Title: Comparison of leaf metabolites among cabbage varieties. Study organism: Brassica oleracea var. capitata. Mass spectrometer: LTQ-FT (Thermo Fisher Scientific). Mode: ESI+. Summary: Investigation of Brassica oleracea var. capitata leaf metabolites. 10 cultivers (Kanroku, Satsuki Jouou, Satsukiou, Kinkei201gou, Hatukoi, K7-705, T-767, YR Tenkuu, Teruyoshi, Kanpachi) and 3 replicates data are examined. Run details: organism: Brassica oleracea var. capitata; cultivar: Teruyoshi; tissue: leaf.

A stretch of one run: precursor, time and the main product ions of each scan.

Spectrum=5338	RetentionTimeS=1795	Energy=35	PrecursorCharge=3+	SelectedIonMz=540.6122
Ion m/z	I(rel)
736.396	100
523.478	63
494.945	44
465.234	42
310.918	39
414.437	38
471.521	31
176.175	29
505.425	24
672.429	23
END

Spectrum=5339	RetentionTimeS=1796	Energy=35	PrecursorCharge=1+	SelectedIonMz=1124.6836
Ion m/z	I(rel)
1065.676	100
1066.647	97
1106.613	25
1105.657	24
994.595	7
995.624	6
1038.673	4
1095.641	4
1096.629	4
1037.657	3
END

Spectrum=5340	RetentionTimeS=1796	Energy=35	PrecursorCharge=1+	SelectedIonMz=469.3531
Ion m/z	I(rel)
451.202	100
452.322	51
423.207	38
262.142	34
293.271	34
367.307	32
433.676	31
371.173	26
409.266	19
339.030	17
END

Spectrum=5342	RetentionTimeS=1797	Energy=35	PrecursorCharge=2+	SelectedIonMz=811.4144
Ion m/z	I(rel)
736.636	100
680.151	52
737.481	24
788.155	18
1164.545	14
666.137	12
722.698	12
1165.570	9
793.488	9
681.043	9
END

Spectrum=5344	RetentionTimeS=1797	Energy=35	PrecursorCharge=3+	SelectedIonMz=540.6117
Ion m/z	I(rel)
736.800	100
737.582	96
482.897	95
494.776	93
491.603	88
511.952	84
728.289	66
723.110	61
186.274	46
882.496	43
END

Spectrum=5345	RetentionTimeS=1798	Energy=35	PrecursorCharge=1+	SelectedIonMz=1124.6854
Ion m/z	I(rel)
1066.642	100
1065.654	98
1105.694	24
1106.609	23
994.589	8
995.696	7
1038.651	4
1096.611	4
1037.691	4
1095.562	3
END

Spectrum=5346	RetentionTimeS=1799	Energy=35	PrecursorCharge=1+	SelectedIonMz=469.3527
Ion m/z	I(rel)
451.472	100
427.859	47
421.308	26
387.730	26
459.990	22
245.160	20
231.122	18
297.225	17
413.148	16
284.131	16
END

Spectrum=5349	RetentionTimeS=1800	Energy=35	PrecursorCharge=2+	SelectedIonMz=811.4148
Ion m/z	I(rel)
736.613	100
680.094	49
737.478	20
1164.577	17
788.152	16
722.718	12
1165.583	10
1065.540	7
1221.535	7
793.185	7
END

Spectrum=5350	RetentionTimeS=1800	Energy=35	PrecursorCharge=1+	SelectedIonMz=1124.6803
Ion m/z	I(rel)
1066.607	100
1065.705	97
1106.660	27
1105.685	22
995.562	7
994.634	6
1095.667	4
1038.630	4
1037.632	3
1096.731	3
END

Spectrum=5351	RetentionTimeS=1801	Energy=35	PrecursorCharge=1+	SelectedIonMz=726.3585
Ion m/z	I(rel)
627.636	100
672.298	99
609.400	72
690.555	37
628.472	34
611.377	33
608.448	33
468.220	24
463.152	24
613.591	24
END

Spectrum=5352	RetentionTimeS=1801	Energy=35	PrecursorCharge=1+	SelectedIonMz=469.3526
Ion m/z	I(rel)
451.481	100
412.935	87
378.890	54
404.774	53
328.906	51
407.675	46
293.022	39
370.427	32
307.277	32
335.170	32
END

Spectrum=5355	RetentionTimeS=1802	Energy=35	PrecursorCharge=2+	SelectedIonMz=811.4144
Ion m/z	I(rel)
736.713	100
680.286	63
737.514	39
788.480	23
666.574	13
1165.520	13
722.624	11
1164.576	10
794.069	8
1166.546	7
END
